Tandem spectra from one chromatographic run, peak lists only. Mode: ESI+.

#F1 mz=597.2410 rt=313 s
84.0790 <10> 98.9857 <17> 127.0825 <9> 127.1273 <10> 129.1013 <12> 155.0103 <31> 163.0819 <9> 202.0900 <8> 211.0386 <11> 229.0443 <11> 233.0798 <9> 234.9753 <16> 271.2266 <100> 271.2657 <11> 272.2269 <48> 353.1469 <10> 511.5424 <11> 558.0226 <11>

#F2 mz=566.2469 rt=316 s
109.1007 <6> 119.0547 <6> 136.0808 <5> 147.1346 <5> 155.0093 <7> 170.0621 <7> 173.0173 <7> 211.0371 <5> 234.9719 <26> 240.2342 <8> 270.1826 <5> 271.2264 <100> 272.2276 <24> 291.0036 <11> 309.0080 <5> 317.2195 <6> 327.0232 <7> 504.2138 <5>

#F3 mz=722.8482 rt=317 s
86.0940 <4> 130.0645 <6> 159.0920 <10> 160.0945 <4> 183.1490 <4> 213.0691 <6> 214.0533 <10> 215.0618 <4> 225.0667 <6> 281.1314 <100> 282.1344 <13> 309.1236 <24> 310.1286 <11> 425.1281 <4> 438.1688 <7> 439.1658 <4> 714.3401 <5> 722.8462 <27>

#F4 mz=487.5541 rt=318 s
130.0624 <39> 159.0936 <31> 188.0665 <27> 193.1378 <26> 196.0437 <67> 213.0698 <24> 214.0520 <100> 215.0509 <34> 216.0506 <31> 225.0689 <38> 239.0812 <22> 251.1140 <23> 281.1334 <92> 283.1303 <22> 305.1781 <24> 351.9563 <22> 415.6911 <26> 425.1773 <22>

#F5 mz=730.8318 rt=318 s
173.1320 <18> 213.0712 <22> 239.1487 <20> 281.1262 <42> 309.1279 <21> 490.2296 <25> 503.2306 <20> 505.7460 <18> 512.2569 <28> 512.7576 <24> 665.3306 <22> 700.8470 <18> 708.8238 <40> 709.3081 <39> 713.8200 <23> 721.8279 <21> 723.3314 <20> 730.8310 <100>

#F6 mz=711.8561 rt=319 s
102.0550 <5> 130.0643 <5> 159.0912 <11> 196.0432 <4> 213.0692 <6> 214.0538 <12> 217.0819 <4> 225.0680 <8> 281.1314 <100> 282.1348 <19> 283.1294 <7> 309.1260 <35> 310.1288 <7> 311.1204 <3> 313.1461 <5> 438.1669 <19> 439.1674 <3> 556.2722 <3>

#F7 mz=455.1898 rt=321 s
167.0576 <38> 185.0706 <36> 186.0683 <16> 195.0537 <15> 202.1070 <11> 211.1383 <11> 212.0773 <12> 213.0640 <14> 219.2087 <17> 225.1044 <13> 249.0959 <17> 268.1770 <13> 280.1415 <100> 281.1426 <13> 296.0995 <31> 308.1367 <16> 309.1528 <19> 351.1364 <12>

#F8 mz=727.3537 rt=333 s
175.1150 <12> 183.1483 <60> 184.1497 <13> 201.1220 <11> 211.1455 <50> 212.1521 <12> 230.1878 <11> 326.2051 <41> 327.2072 <20> 374.1598 <100> 375.1649 <23> 402.1530 <44> 403.1616 <15> 414.1183 <11> 499.2174 <15> 500.2128 <14> 577.2686 <11> 622.0274 <12>

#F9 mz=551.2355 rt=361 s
81.0699 <8> 81.0825 <7> 85.1028 <8> 98.9818 <10> 111.1150 <7> 114.9377 <7> 155.0112 <29> 216.9624 <13> 225.1404 <8> 234.9735 <23> 285.1461 <7> 290.9993 <7> 299.2576 <100> 301.2719 <9> 309.0156 <7> 312.1705 <7> 390.1373 <8> 494.0035 <8>

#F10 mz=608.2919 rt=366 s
102.0588 <9> 155.0146 <13> 173.0208 <15> 179.0165 <11> 196.8184 <10> 206.1399 <11> 241.0957 <9> 260.9418 <9> 284.1837 <9> 290.9983 <12> 291.9942 <10> 309.0106 <28> 313.2719 <100> 314.2780 <34> 410.2083 <10> 437.1826 <9> 439.1900 <10> 494.1202 <12>

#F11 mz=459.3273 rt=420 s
168.0440 <7> 178.1162 <6> 197.0445 <7> 220.9992 <6> 227.0955 <6> 233.0743 <6> 236.1280 <6> 289.9327 <6> 303.9583 <6> 311.1883 <6> 321.1194 <6> 323.2260 <8> 329.2164 <7> 330.2090 <7> 347.1704 <6> 418.2675 <7> 420.3066 <6> 459.3283 <100>

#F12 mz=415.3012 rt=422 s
109.1023 <8> 119.0876 <10> 124.9340 <9> 129.1030 <8> 144.0696 <10> 149.0992 <8> 155.0778 <12> 161.0629 <10> 190.0922 <8> 244.0151 <8> 298.2498 <10> 312.9474 <12> 313.2006 <8> 315.2301 <12> 329.3064 <10> 335.1256 <8> 365.1944 <8> 415.3017 <100>

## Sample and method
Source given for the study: environmental samples
Acquired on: maXis
Preparation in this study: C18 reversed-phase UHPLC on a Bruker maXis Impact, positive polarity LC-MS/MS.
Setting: cave
Material: bacterial isolate
Dataset: Cave Bacteria Metabolic Profiling
